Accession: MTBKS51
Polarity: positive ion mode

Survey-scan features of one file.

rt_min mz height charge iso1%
17.89 171.993 1.1e2 - -
17.89 156.970 8.5e1 - -
17.89 105.964 6.3e1 - -
17.89 404.797 4.8e1 - -
17.89 326.884 4.7e1 - -
17.90 169.980 1.1e2 - -
17.90 156.975 8.2e1 - -
17.90 138.997 6.2e1 - -
17.90 140.958 6.1e1 - -
17.90 153.002 5.7e1 - -
17.90 494.804 5.2e1 - -
17.90 312.883 5.0e1 - -
17.90 420.782 3.5e1 - -
17.91 285.865 1.1e2 - -
17.91 275.888 1.0e2 - -
17.91 305.880 7.3e1 - -
17.91 301.890 4.8e1 - -
17.91 512.817 4.5e1 - -
17.91 307.875 4.3e1 - -
17.91 375.792 3.6e1 - -
17.91 421.789 3.5e1 - -
17.92 297.883 1.2e2 - -
17.92 109.021 3.7e1 - -
17.93 147.970 1.1e2 - -
17.93 200.997 5.4e1 - -
17.93 509.713 4.2e1 - -
17.94 262.871 5.2e1 - -
17.94 187.960 4.3e1 - -
17.94 361.795 3.5e1 - -
17.94 304.891 1.0e2 - -
17.94 373.788 3.2e1 - -
17.96 254.859 7.4e1 - -
17.96 263.867 6.4e1 - -
17.96 163.991 4.1e1 - -
17.96 131.970 3.5e1 - -
17.97 114.968 1.2e2 - -
17.97 155.990 7.1e1 - -
17.97 288.893 5.7e1 - -
17.97 276.897 5.1e1 - -
17.97 180.993 4.1e1 - -
17.97 230.884 3.8e1 - -
17.98 408.790 1.1e2 - -
17.98 199.990 3.5e1 - -
17.99 305.891 3.9e1 - -
17.99 117.937 3.4e1 - -
17.99 184.984 8.0e1 - -
17.99 172.962 6.4e1 - -
17.99 481.719 3.6e1 - -
18.00 597.639 3.6e1 - -
18.01 285.887 5.9e1 - -
18.01 509.722 4.9e1 - -
18.01 286.891 3.6e1 - -
18.02 247.943 6.4e1 - -
18.02 244.872 3.7e1 - -
18.02 152.958 3.4e1 - -
18.03 144.983 6.0e1 - -
18.03 285.894 5.5e1 - -
18.03 453.770 4.7e1 - -
18.04 143.961 7.3e1 - -
18.04 480.722 5.6e1 - -
18.05 259.888 8.3e1 - -
18.05 115.969 7.5e1 - -
18.05 318.793 6.2e1 - -
18.05 364.787 3.2e1 - -
18.05 131.975 3.1e1 - -
18.07 295.880 7.9e1 - -
18.08 111.970 1.3e2 - -
18.10 275.889 5.3e1 - -
18.11 158.003 7.6e1 - -
18.12 244.870 3.3e1 - -
18.13 408.789 7.0e1 - -
18.15 151.950 5.0e1 - -
18.20 276.898 3.5e1 - -
18.25 158.003 7.2e1 - -
18.28 263.867 3.4e1 - -
18.32 154.992 3.7e1 - -
18.32 158.005 5.7e1 - -
18.33 259.881 3.7e1 - -
18.35 287.885 4.0e1 - -
18.43 182.974 5.9e1 - -
18.47 139.966 5.7e1 - -
18.48 263.865 3.8e1 - -
18.48 145.932 5.9e1 - -
18.50 159.968 3.6e1 - -
18.53 146.940 4.1e1 - -
18.54 258.882 5.0e1 - -
18.66 145.932 6.1e1 - -
18.67 186.960 4.7e1 - -
18.67 139.966 3.2e1 - -
18.70 143.961 6.4e1 - -
18.72 258.887 3.2e1 - -
18.76 100.933 3.1e1 - -
18.93 135.946 5.4e1 - -
18.93 145.932 4.9e1 - -
18.94 159.966 3.1e1 - -
19.07 117.936 6.3e1 - -
19.19 107.952 4.2e1 - -
19.20 145.932 6.0e1 - -
